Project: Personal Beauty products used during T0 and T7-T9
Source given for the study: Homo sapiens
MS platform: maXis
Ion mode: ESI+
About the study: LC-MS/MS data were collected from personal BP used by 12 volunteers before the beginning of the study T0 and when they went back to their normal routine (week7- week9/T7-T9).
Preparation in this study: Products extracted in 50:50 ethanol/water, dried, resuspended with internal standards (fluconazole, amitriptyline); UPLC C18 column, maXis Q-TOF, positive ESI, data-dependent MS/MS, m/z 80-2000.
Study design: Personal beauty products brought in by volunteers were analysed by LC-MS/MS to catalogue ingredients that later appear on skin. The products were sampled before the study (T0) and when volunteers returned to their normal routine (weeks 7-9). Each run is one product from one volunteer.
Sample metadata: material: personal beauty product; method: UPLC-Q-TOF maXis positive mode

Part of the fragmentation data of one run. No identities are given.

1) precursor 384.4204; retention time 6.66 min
m/z 140.0664;14 142.0986;13 151.1145;13 178.1157;12 201.0176;11 232.0228;10 255.2135;12 264.2271;17 273.2327;10 384.4194;100

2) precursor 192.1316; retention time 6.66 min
m/z 111.0717;60 113.9669;55 116.0053;56 141.9707;46 149.9461;36 167.0156;42 169.1160;100 170.1180;64 172.9717;38 189.0777;37

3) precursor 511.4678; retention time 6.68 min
m/z 109.0964;11 133.0836;23 134.0887;12 237.2542;13 267.2297;100 268.2342;34 268.9056;13 329.2042;12 495.3915;43 505.8617;12

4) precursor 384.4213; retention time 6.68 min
m/z 117.0908;13 120.0173;14 125.0342;13 194.2406;15 217.0587;18 262.9730;17 363.1944;17 364.1687;13 364.2256;15 384.4205;100

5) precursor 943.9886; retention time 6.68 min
m/z 89.0608;24 140.0749;29 394.7990;26 452.7038;32 505.1028;26 596.7989;33 628.1010;27 700.0204;33 736.6321;27 943.9783;100

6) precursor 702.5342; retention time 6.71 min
m/z 133.0872;22 177.1127;38 236.9022;20 288.9223;22 405.1557;21 677.6171;19 684.4704;19 685.5172;19 686.5095;18 702.5327;100

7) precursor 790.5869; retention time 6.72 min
m/z 99.1173;30 117.0907;31 133.0847;47 134.0932;33 220.9094;22 228.2468;21 749.1591;20 779.9898;22 787.4864;20 790.5865;100

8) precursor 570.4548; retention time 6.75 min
m/z 133.0858;37 177.1133;13 184.2080;15 244.1597;17 386.1839;13 473.4677;12 503.9951;12 553.4349;55 554.4207;18 570.4567;100

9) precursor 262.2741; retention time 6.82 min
m/z 112.1175;41 113.1301;26 127.1415;24 139.0415;32 145.0714;46 178.1209;44 225.0387;19 227.2351;100 238.1186;30 262.2707;51

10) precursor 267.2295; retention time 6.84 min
m/z 85.1149;25 111.1239;16 166.0560;20 167.1748;17 213.1487;18 227.1070;14 227.2420;19 250.1508;15 251.1265;14 267.2300;100

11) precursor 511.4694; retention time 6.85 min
m/z 89.0610;100 90.9771;35 99.1146;34 103.0749;47 133.0840;42 195.1254;38 221.1415;46 268.2311;35 327.1949;60 509.4051;65

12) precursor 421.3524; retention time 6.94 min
m/z 89.0551;34 98.1164;41 239.1476;100 240.1501;34 311.2560;59 358.1879;35 361.2230;40 361.9375;36 407.3613;36 419.2167;35

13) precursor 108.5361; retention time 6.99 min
m/z 80.6379;42 88.3698;12 90.9468;34 97.5148;33 98.5116;100 99.5117;36 99.9325;12 100.1393;32

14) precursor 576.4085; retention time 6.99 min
m/z 140.9090;58 165.9613;100 167.9031;95 171.0553;80 309.2799;80 311.2603;61 387.8109;62 431.2237;76 464.1662;80 573.1773;67

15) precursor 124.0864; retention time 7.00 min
m/z 81.5222;30 90.5264;29 91.1403;24 93.2092;14 105.4214;27 108.5364;33 124.0867;100

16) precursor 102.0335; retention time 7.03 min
m/z 79.0173;42 84.9646;14 88.0224;100 91.0302;24 97.0280;42

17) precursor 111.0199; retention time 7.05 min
m/z 98.5113;100 99.5315;32 106.6229;18 108.5198;28

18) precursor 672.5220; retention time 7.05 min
m/z 133.0822;74 140.0701;58 177.1100;61 224.9312;60 373.2189;54 397.8025;47 444.1704;51 454.6556;45 545.7097;45 672.5278;100

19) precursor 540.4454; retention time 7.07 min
m/z 127.1460;24 219.1138;27 220.9273;24 324.9689;25 326.0198;26 478.3078;30 495.1931;27 508.0061;30 523.4645;30 540.4485;100

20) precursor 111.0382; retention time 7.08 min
m/z 87.0053;100 92.0001;8 92.9522;73 99.0106;81 99.9942;36 109.0196;71

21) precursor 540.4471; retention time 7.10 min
m/z 89.0570;42 125.1321;33 133.0892;78 178.1156;51 179.0534;37 237.0033;33 292.0056;37 499.3647;31 523.4304;37 540.4467;100

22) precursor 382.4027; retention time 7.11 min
m/z 147.0391;20 250.0095;22 253.9098;27 269.0739;24 272.0640;25 322.2118;18 349.2189;21 363.3043;21 380.2649;32 382.4027;100

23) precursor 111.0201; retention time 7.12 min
m/z 87.0046;100 88.0225;78 88.0356;30 99.0112;59 105.0115;60 107.0647;24

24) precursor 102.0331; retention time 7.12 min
m/z 79.0166;33 88.0220;100 90.0918;10 96.0499;20 97.0275;57 99.9126;7 100.0299;28

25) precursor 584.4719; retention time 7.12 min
m/z 133.0822;31 221.1488;25 265.1178;18 294.7977;20 319.9318;19 327.2052;20 502.8087;18 523.1958;21 567.4525;20 584.4692;100

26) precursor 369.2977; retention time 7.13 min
m/z 153.0535;22 189.0502;34 204.0532;16 310.9322;25 312.9511;23 318.9724;20 322.2115;18 332.2047;28 352.7830;20 369.2965;100

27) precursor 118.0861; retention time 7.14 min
m/z 75.9106;22 118.0871;100

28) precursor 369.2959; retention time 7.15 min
m/z 105.0318;19 131.9746;22 254.2762;21 255.2831;20 286.2757;21 309.3182;25 340.2238;21 347.2747;18 361.4006;18 369.2983;100

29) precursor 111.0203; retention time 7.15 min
m/z 97.9314;71 106.0427;96 111.0234;100

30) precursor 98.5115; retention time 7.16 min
m/z 87.0053;41 88.0021;38 88.0226;100

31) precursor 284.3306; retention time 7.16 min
m/z 127.1415;7 139.9620;7 157.0339;9 171.1385;7 200.0351;7 237.1593;9 242.2160;7 254.8895;8 265.1503;10 284.3305;100

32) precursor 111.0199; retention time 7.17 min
m/z 87.0034;44 95.1151;15 97.9708;15 99.0136;100 100.0112;52 100.0299;43 102.0321;53 108.8556;28 109.0984;20 111.0213;77

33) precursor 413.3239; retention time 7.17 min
m/z 120.9862;28 151.1315;19 186.0447;19 188.9792;18 197.1272;19 266.1029;19 331.2144;22 345.2921;16 402.2320;21 413.3242;100

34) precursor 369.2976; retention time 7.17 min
m/z 215.9968;20 227.1191;19 234.0712;18 268.0489;22 291.1060;22 303.0155;19 310.0356;22 324.2776;21 367.2100;19 369.3001;100

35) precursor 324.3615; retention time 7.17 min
m/z 95.0802;11 151.0142;11 163.9697;11 227.8267;9 237.9713;3 241.9964;6 250.1478;9 303.8986;9 324.3636;100

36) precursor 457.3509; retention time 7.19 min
m/z 95.0822;16 117.0887;17 132.9883;21 201.0232;17 222.8402;18 288.2301;17 311.2690;19 395.1625;21 419.0990;17 457.3493;100

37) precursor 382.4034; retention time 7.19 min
m/z 139.1447;20 159.0032;20 217.0353;20 265.8824;20 281.2427;20 315.2202;23 321.9691;24 323.8839;26 349.1966;19 382.4039;100

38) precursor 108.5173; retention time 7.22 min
m/z 90.9487;59 97.0599;80 98.0239;100

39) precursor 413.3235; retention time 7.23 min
m/z 175.1327;18 196.2043;25 298.2449;22 367.1488;21 372.2057;20 372.8695;20 373.2227;33 408.2587;28 411.2728;20 413.3210;100

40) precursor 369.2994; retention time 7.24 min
m/z 124.0358;19 241.1311;25 286.8815;11 300.8874;14 326.7774;12 347.1636;10 350.3787;15 357.7139;8 367.1679;19 369.2952;100

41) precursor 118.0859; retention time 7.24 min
m/z 118.0848;100

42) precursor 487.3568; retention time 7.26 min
m/z 140.0654;18 259.9704;16 355.1880;24 385.1571;15 420.1574;21 439.3235;19 463.0274;19 478.3292;16 485.3723;18 487.3592;100

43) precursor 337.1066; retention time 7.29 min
m/z 134.0909;41 171.1409;50 232.8257;77 235.1855;55 235.9483;51 254.8766;41 261.1384;51 319.2884;39 321.2950;44 337.1018;100

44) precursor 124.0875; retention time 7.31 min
m/z 124.0863;100

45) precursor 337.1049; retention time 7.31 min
m/z 107.9655;100 127.1481;90 140.0724;63 184.8966;95 186.8127;71 239.8486;82 259.9768;74 274.9141;61 299.1106;84 319.2813;63

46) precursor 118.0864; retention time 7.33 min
m/z 108.9572;15 118.0857;100

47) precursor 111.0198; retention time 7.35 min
m/z 77.9980;57 79.0189;54 91.0055;50 92.9483;55 97.0081;65 97.0365;61 98.0081;58 99.0134;100 100.0139;47 105.0114;45

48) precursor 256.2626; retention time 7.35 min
m/z 127.1459;18 128.8665;15 140.0724;18 151.1436;17 153.1248;17 159.1259;16 220.9980;19 221.1901;16 245.1640;17 256.2634;100

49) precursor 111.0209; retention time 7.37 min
m/z 80.0249;30 87.0041;100 87.0664;34 96.0102;34 97.0109;25 98.0099;31 99.0151;64 101.0105;27 106.0304;33 109.0211;36

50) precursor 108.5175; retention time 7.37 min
m/z 87.3876;10 89.5059;32 97.5128;60 98.0164;32 98.5122;100 99.1292;17

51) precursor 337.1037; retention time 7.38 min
m/z 161.0930;35 235.1032;27 240.2367;41 242.0550;25 254.9465;29 278.8937;28 280.0169;29 303.1848;29 303.2921;26 337.1025;100

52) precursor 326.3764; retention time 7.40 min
m/z 109.0983;22 165.1682;19 207.8560;13 242.8877;10 254.9941;13 255.1552;17 258.8689;17 303.2817;17 324.3740;12 326.3788;100

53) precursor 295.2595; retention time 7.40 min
m/z 101.0564;26 115.9619;23 153.0904;17 177.9536;27 182.9930;21 203.0915;23 231.9165;25 234.9295;16 255.2735;41 295.2628;100

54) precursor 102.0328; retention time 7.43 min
m/z 75.7599;48 88.0225;45 88.2222;9 88.3772;12 90.5247;100 99.5298;47

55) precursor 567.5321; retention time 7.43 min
m/z 89.0588;19 158.9654;27 200.8567;18 295.2615;100 296.2641;19 308.1374;19 315.9614;18 338.3378;22 550.8296;22 554.4421;21

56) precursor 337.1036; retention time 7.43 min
m/z 107.0317;39 148.9471;51 227.1997;43 267.1023;53 277.2261;49 295.2568;67 297.1608;69 319.3629;51 321.1346;42 337.1012;100

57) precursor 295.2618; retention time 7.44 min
m/z 90.9922;13 211.0496;21 226.9479;31 234.1592;32 240.9859;22 249.1487;35 252.9379;26 270.0508;32 295.2644;100

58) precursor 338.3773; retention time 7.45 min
m/z 128.9523;27 132.9996;21 134.9994;25 184.9858;24 194.9587;18 227.0559;21 252.9506;28 293.1546;18 336.1402;20 338.3792;100

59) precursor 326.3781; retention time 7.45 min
m/z 229.1005;33 235.1733;37 240.9119;40 249.9715;5 258.1209;43 267.0471;9 298.9833;18 316.0357;28 324.3453;40 326.3747;100

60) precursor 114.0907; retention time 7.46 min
m/z 113.0772;31 114.0892;100

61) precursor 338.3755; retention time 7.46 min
m/z 150.1018;11 166.9717;14 255.1211;14 294.9204;22 295.9866;11 309.9128;12 319.8499;13 321.3092;19 336.1876;13 338.3791;100

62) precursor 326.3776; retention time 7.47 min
m/z 80.9523;30 226.9511;19 276.8656;13 284.3080;17 304.3143;22 321.1204;13 324.2594;22 324.3418;10 324.3668;15 326.3787;100

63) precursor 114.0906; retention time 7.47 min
m/z 96.0791;34 105.9527;36 114.0929;100

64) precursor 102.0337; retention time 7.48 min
m/z 84.9591;11 88.0220;100 88.0785;6 97.0278;96

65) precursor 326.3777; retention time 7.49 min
m/z 113.0941;12 209.0702;22 249.2649;14 254.8735;18 261.9068;13 272.1720;19 283.1594;10 285.2675;13 308.9547;12 326.3790;100

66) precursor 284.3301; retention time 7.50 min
m/z 83.0894;24 150.9530;23 192.9045;17 216.9267;19 223.2468;19 240.9150;21 244.2373;19 247.2321;26 266.2616;18 284.3318;100

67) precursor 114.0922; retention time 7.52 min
m/z 102.0100;35 114.0930;100

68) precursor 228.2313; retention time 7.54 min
m/z 80.9435;30 94.0614;50 99.1135;32 142.9934;28 145.9540;35 158.9656;30 213.1518;32 228.2287;100

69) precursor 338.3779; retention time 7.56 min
m/z 80.9507;4 117.9810;5 135.0043;5 180.9686;5 227.8748;5 250.9189;4 268.8732;5 321.3097;6 336.1954;5 338.3797;100

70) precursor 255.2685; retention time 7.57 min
m/z 80.9578;41 97.1012;100 98.1047;32 111.1167;61 214.2155;48 231.9381;45

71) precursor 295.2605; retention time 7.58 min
m/z 125.1275;28 164.9893;30 232.8954;24 241.8540;27 245.9334;23 253.1530;27 255.2767;23 273.2816;21 293.2670;26 295.2624;100

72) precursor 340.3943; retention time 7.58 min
m/z 107.9696;9 192.9984;8 229.9800;9 231.8348;12 240.7422;9 280.8059;10 311.2336;9 338.3306;9 338.3781;71 340.3933;100

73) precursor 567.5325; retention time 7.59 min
m/z 89.0645;27 222.1461;18 238.9596;17 265.1566;17 295.2637;100 327.2015;16 371.2358;21 395.2569;20 451.8409;20 481.7002;21

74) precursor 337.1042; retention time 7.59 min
m/z 141.1615;36 190.9024;52 240.2366;37 279.2332;47 287.0936;37 289.3481;37 295.2575;86 296.2637;51 335.1241;68 337.1049;100

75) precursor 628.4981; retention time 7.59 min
m/z 117.0907;38 256.9629;45 296.2724;45 319.2209;32 328.7856;50 331.2088;31 373.1688;42 415.2493;35 461.0744;45 628.4948;100

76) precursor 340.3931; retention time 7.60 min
m/z 85.1039;7 142.1790;6 206.9085;7 239.8240;8 251.1264;5 274.3343;7 276.0359;8 281.1325;6 338.3772;56 340.3936;100

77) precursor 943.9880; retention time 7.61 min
m/z 90.9752;36 151.0141;29 186.9975;33 340.8768;38 411.8534;35 487.1345;29 594.9932;27 608.1187;37 881.6638;27 944.0011;100

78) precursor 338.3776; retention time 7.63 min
m/z 80.9559;3 116.9703;3 132.9837;4 138.9196;3 192.7997;3 234.9509;3 261.0999;4 272.2901;3 299.1623;3 338.3776;100

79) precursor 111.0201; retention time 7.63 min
m/z 87.5085;27 98.0071;56 98.5127;100 99.0184;33 99.5137;42 100.5065;49 108.5156;40 108.5322;41 108.5861;14 109.5162;40

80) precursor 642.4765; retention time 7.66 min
m/z 218.0848;50 254.1218;40 322.8898;43 342.7733;49 350.8663;40 369.8926;44 509.8719;42 565.7289;45 605.7776;49 642.4844;100

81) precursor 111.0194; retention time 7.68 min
m/z 87.0034;100 99.0185;82 100.0578;74 106.0100;50

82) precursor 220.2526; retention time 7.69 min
m/z 90.9752;19 135.1220;6 137.9256;12 140.9940;12 177.1220;11 220.2535;100

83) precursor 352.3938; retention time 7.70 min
m/z 117.0742;10 147.0005;10 259.9161;12 280.9227;13 292.1686;11 318.7454;12 331.3044;14 349.3276;9 350.3826;11 352.3939;100

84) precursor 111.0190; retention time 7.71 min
m/z 79.1700;9 79.3453;9 88.0244;39 99.2956;41 99.5130;59 99.5295;42 108.5153;100 108.7146;14 108.7789;8 109.0195;41

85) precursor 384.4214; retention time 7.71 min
m/z 179.0640;23 205.0455;23 323.3271;43 325.1086;17 334.9970;17 367.8731;22 368.0523;22 370.0688;21 382.4050;32 384.4159;100

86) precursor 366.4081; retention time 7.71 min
m/z 82.1066;58 184.8886;40 260.7597;7 364.3870;70 364.4123;95 366.4099;100

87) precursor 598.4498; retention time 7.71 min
m/z 90.9733;64 107.9676;52 183.2165;50 288.9122;40 294.7876;48 338.8503;40 363.8197;40 417.2411;52 582.6637;45 598.4564;100

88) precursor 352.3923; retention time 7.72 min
m/z 107.0503;32 117.0735;26 139.0813;42 139.1446;28 237.8700;30 281.1259;32 310.2350;33 320.0385;37 331.3028;70 352.3955;100

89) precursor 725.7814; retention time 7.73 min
m/z 107.9634;9 115.0752;8 325.2591;10 331.3826;8 340.3926;100 341.3926;21 342.1223;9 342.3950;8 366.8289;9 460.9124;9

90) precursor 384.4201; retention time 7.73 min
m/z 104.0115;100 127.1482;78 140.0701;85 184.8858;75 200.0603;85 203.8743;74 268.8468;74 304.8383;74 323.3259;88 341.6812;78

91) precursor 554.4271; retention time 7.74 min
m/z 133.0868;25 177.1152;29 246.8603;28 315.2977;33 393.8632;29 466.7308;42 488.8034;25 528.0041;29 528.5021;47 554.4321;100

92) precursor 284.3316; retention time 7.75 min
m/z 158.9655;21 171.0708;21 181.1716;34 184.8939;31 218.9224;33 219.9737;27 241.8849;31 248.2428;22 259.8935;21 284.3334;100

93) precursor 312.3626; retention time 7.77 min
m/z 113.1301;8 127.0383;22 201.1189;11 235.8965;10 289.1318;15 294.1700;8 310.3506;13 310.6939;5 312.3653;100

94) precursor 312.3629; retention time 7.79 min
m/z 85.1021;12 125.1409;13 127.0362;13 141.1616;15 191.1059;21 230.8070;17 273.0058;13 310.2737;12 310.3612;15 312.3627;100

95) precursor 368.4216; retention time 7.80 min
m/z 236.8716;30 249.9152;46 324.0056;31 328.8219;42 332.7884;33 359.7888;53 366.2430;40 366.4028;36 368.4260;100

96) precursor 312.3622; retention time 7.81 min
m/z 85.1040;20 141.1144;16 144.9972;14 163.1535;16 212.9689;13 214.0961;14 234.2842;17 263.8667;16 288.1052;15 312.3600;100

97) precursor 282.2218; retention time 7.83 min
m/z 80.9452;8 95.0860;11 134.0939;32 148.9084;9 157.0962;7 183.1680;12 212.8587;10 242.2408;7 278.8972;13 282.2217;100

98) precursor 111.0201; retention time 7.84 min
m/z 97.0110;64 100.0120;100 101.0126;81 109.0195;72

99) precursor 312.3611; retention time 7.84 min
m/z 85.0984;13 99.1174;10 107.9614;12 109.0964;16 216.0523;12 245.8494;12 256.2307;8 307.8970;7 309.8116;11 312.3624;100

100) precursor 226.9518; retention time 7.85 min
m/z 90.9781;100 100.9307;56 109.1005;63 117.9593;55 127.9677;42 132.9700;53 143.9649;41 184.1325;44 185.0076;43 212.1429;40
